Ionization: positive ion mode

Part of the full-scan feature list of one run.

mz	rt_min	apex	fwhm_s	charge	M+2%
666.091	1.89	3.3e1	3	-	-
217.966	1.89	2.7e1	4	-	-
381.092	1.89	1.7e1	3	-	-
347.067	1.89	1.1e1	3	-	-
219.048	1.89	1.0e1	2	-	-
148.057	1.89	8.1e0	5	-	-
213.991	1.89	3.5e1	5	-	-
189.963	1.89	3.2e1	3	-	-
230.981	1.89	1.0e1	6	-	-
159.034	1.90	2.3e1	4	-	-
157.056	1.90	8.9e0	4	-	-
131.039	1.90	6.1e0	4	-	-
247.136	1.91	3.0e1	4	-	-
128.031	1.92	5.1e0	5	-	-
159.979	1.93	8.1e0	2	-	-
111.019	1.94	8.1e0	6	-	-
183.955	1.94	5.1e0	3	-	-
169.021	1.95	3.1e1	3	-	-
155.002	1.95	2.1e1	8	-	-
102.096	1.95	1.9e1	14	-	-
149.037	1.95	4.1e0	4	-	-
462.274	1.96	2.1e1	4	-	-
143.964	1.96	1.1e1	6	-	-
260.170	1.97	2.6e1	5	-	-
145.051	1.97	7.3e0	7	-	-
137.072	1.98	1.9e1	3	-	-
411.026	1.98	7.1e0	4	-	-
185.953	1.98	6.1e0	5	-	-
121.070	1.99	1.7e1	3	-	-
219.143	2.00	2.2e1	4	-	-
149.962	2.00	4.1e0	5	-	-
130.971	2.00	3.0e1	7	1	-
322.102	2.01	1.1e1	4	-	-
129.112	2.01	6.1e0	3	-	-
643.163	2.01	4.7e0	3	-	-
208.957	2.01	4.1e0	4	-	-
100.509	2.02	3.0e0	3	-	-
116.077	2.03	2.0e1	5	-	-
111.022	2.03	1.1e1	13	-	-
112.027	2.05	8.1e0	2	-	-
231.973	2.05	5.1e0	4	-	-
284.109	2.06	3.9e1	2	-	-
112.001	2.07	5.1e0	4	-	-
241.160	2.09	2.2e1	4	-	-
142.966	2.09	9.6e0	8	-	-
114.977	2.09	9.1e0	10	-	-
102.097	2.11	2.1e1	6	-	-
149.958	2.11	6.2e0	3	-	-
111.026	2.11	1.4e1	7	-	-
153.023	2.11	1.0e1	3	-	-
185.987	2.12	1.7e1	8	-	-
171.155	2.13	5.1e0	4	-	-
157.027	2.15	4.1e0	9	-	-
102.094	2.16	2.6e1	11	-	-
202.965	2.16	6.1e0	5	-	-
127.044	2.17	8.1e0	2	-	-
112.022	2.17	7.1e0	5	-	-
155.008	2.19	3.1e1	7	-	-
120.086	2.19	4.1e0	2	-	-
568.141	2.21	2.6e1	4	-	-
107.961	2.22	3.1e0	2	-	-
111.022	2.22	1.2e1	6	-	-
104.116	2.22	6.1e0	6	-	-
130.973	2.23	2.7e1	4	-	-
114.972	2.24	1.2e1	8	-	-
429.238	2.27	1.5e1	3	-	-
193.110	2.27	7.1e0	4	-	-
132.107	2.28	4.1e0	6	-	-
201.012	2.31	1.5e1	7	-	-
140.054	2.31	8.1e0	5	-	-
107.073	2.31	5.5e0	5	-	-
130.972	2.32	3.0e1	14	-	-
143.967	2.33	1.0e1	5	-	-
158.013	2.36	7.5e0	8	-	-
126.973	2.36	3.0e0	5	-	-
130.048	2.38	4.1e0	4	-	-
111.024	2.41	1.7e1	8	-	-
114.980	2.41	8.1e0	4	-	-
100.510	2.42	8.0e0	8	-	-
115.973	2.44	1.2e1	7	-	-
147.040	2.44	5.1e0	5	-	-
138.055	2.46	8.1e0	3	-	-
182.994	2.48	1.2e1	4	-	-
338.108	2.49	6.1e0	5	-	-
102.095	2.49	2.5e1	4	-	-
111.020	2.49	1.5e1	8	-	-
114.979	2.50	1.2e1	4	-	-
247.973	2.51	3.6e1	4	-	-
116.076	2.51	1.3e1	3	-	-
245.014	2.51	6.3e0	7	-	-
145.970	2.52	7.1e0	3	-	-
111.983	2.55	1.2e1	3	-	-
156.970	2.55	7.1e0	7	-	-
142.969	2.57	1.0e1	5	-	-
158.007	2.58	1.0e1	4	-	-
112.018	2.59	9.2e0	6	-	-
100.022	2.59	4.1e0	3	-	-
111.027	2.60	1.3e1	6	-	-
117.938	2.60	6.9e0	10	-	-
368.105	2.61	2.8e1	4	-	-
